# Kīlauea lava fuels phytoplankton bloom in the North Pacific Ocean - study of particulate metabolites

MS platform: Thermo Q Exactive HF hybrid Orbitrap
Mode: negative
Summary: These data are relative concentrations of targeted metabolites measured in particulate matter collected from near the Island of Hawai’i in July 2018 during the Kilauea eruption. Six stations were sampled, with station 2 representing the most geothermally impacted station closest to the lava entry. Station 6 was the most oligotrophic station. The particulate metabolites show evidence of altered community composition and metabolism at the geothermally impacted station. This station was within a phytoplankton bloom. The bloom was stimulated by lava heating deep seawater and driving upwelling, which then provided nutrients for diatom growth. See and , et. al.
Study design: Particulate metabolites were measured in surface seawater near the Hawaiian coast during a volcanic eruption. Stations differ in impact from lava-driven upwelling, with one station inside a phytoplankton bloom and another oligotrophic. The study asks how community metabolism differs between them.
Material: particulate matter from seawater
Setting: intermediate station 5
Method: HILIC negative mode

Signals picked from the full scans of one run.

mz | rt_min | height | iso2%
107.035 | 16.00 | 3.4e5 | -
109.040 | 16.00 | 3.3e5 | -
91.029 | 16.00 | 1.3e5 | -
121.051 | 16.00 | 8.1e4 | -
61.008 | 16.01 | 1.2e5 | -
118.932 | 16.01 | 5.2e4 | -
211.282 | 16.04 | 5.3e4 | -
159.893 | 16.06 | 6.8e4 | -
133.017 | 16.06 | 6.8e4 | -
84.008 | 16.06 | 6.3e4 | -
134.986 | 16.06 | 5.0e4 | -
214.080 | 16.07 | 2.8e5 | -
140.982 | 16.09 | 1.7e5 | -
120.954 | 16.09 | 9.0e4 | -
85.028 | 16.09 | 6.0e4 | -
61.010 | 16.10 | 1.1e5 | -
60.974 | 16.12 | 1.3e5 | -
61.017 | 16.16 | 1.3e5 | -
227.690 | 16.16 | 1.2e5 | -
237.125 | 16.20 | 1.1e5 | -
195.905 | 16.20 | 1.1e5 | -
256.237 | 16.20 | 5.5e4 | -
213.074 | 16.23 | 2.7e5 | -
103.039 | 16.23 | 8.5e4 | -
161.979 | 16.27 | 8.6e4 | -
165.019 | 16.27 | 8.4e4 | -
156.996 | 16.30 | 6.3e4 | -
156.000 | 16.32 | 2.4e5 | -
171.138 | 16.32 | 9.0e4 | -
60.869 | 16.33 | 2.7e5 | -
60.957 | 16.33 | 1.7e5 | -
143.915 | 16.33 | 1.6e5 | -
138.937 | 16.36 | 1.8e5 | -
283.630 | 16.36 | 8.5e4 | -
214.833 | 16.36 | 7.0e4 | -
61.027 | 16.38 | 2.2e5 | -
227.690 | 16.38 | 1.2e5 | -
109.040 | 16.39 | 3.1e5 | -
91.029 | 16.39 | 2.2e5 | -
132.056 | 16.39 | 1.9e5 | -
98.024 | 16.39 | 7.5e4 | -
84.008 | 16.39 | 6.7e4 | -
152.947 | 16.39 | 6.2e4 | -
134.894 | 16.41 | 2.5e5 | -
133.017 | 16.41 | 6.4e4 | -
99.925 | 16.42 | 3.1e5 | -
61.002 | 16.44 | 3.4e5 | -
136.891 | 16.44 | 1.0e5 | -
101.023 | 16.44 | 8.5e4 | -
60.947 | 16.46 | 1.9e5 | -
138.019 | 16.46 | 7.6e4 | -
108.936 | 16.47 | 9.0e4 | -
270.066 | 16.49 | 1.0e5 | -
109.040 | 16.50 | 3.2e5 | -
190.918 | 16.50 | 7.6e4 | -
164.939 | 16.52 | 6.8e4 | -
214.081 | 16.55 | 2.4e5 | -
161.979 | 16.55 | 8.7e4 | -
87.008 | 16.56 | 7.1e4 | -
89.023 | 16.58 | 9.6e4 | -
316.891 | 16.58 | 6.9e4 | -
152.947 | 16.59 | 7.9e4 | -
61.027 | 16.64 | 1.6e5 | -
118.926 | 16.64 | 1.6e5 | -
157.997 | 16.64 | 7.4e4 | -
91.029 | 16.65 | 1.8e5 | -
256.236 | 16.65 | 7.8e4 | -
240.871 | 16.67 | 8.4e4 | -
264.943 | 16.70 | 8.7e4 | -
61.036 | 16.73 | 1.6e5 | -
109.941 | 16.73 | 7.0e4 | -
85.028 | 16.73 | 6.2e4 | -
60.870 | 16.75 | 2.9e5 | -
132.056 | 16.75 | 1.6e5 | -
129.091 | 16.75 | 8.3e4 | -
61.010 | 16.78 | 1.0e5 | -
117.018 | 16.78 | 9.0e4 | -
89.023 | 16.78 | 7.8e4 | -
103.039 | 16.79 | 6.0e4 | -
61.017 | 16.81 | 1.2e5 | -
107.933 | 16.82 | 7.2e4 | -
61.027 | 16.84 | 1.6e5 | -
268.899 | 16.84 | 7.9e4 | -
98.024 | 16.85 | 7.9e4 | -
109.040 | 16.88 | 1.1e5 | -
134.986 | 16.88 | 6.0e4 | -
195.931 | 16.90 | 8.2e4 | -
60.957 | 16.91 | 2.1e5 | -
133.017 | 16.91 | 1.0e5 | -
237.125 | 16.91 | 1.0e5 | -
165.019 | 16.91 | 8.8e4 | -
212.835 | 16.93 | 9.4e4 | -
108.936 | 16.95 | 8.0e4 | -
61.027 | 16.96 | 1.9e5 | -
84.008 | 16.96 | 5.8e4 | -
109.941 | 16.98 | 7.2e4 | -
134.984 | 16.98 | 5.3e4 | -
60.979 | 16.99 | 1.1e5 | -
560.877 | 16.99 | 9.5e4 | -
256.237 | 16.99 | 6.5e4 | -
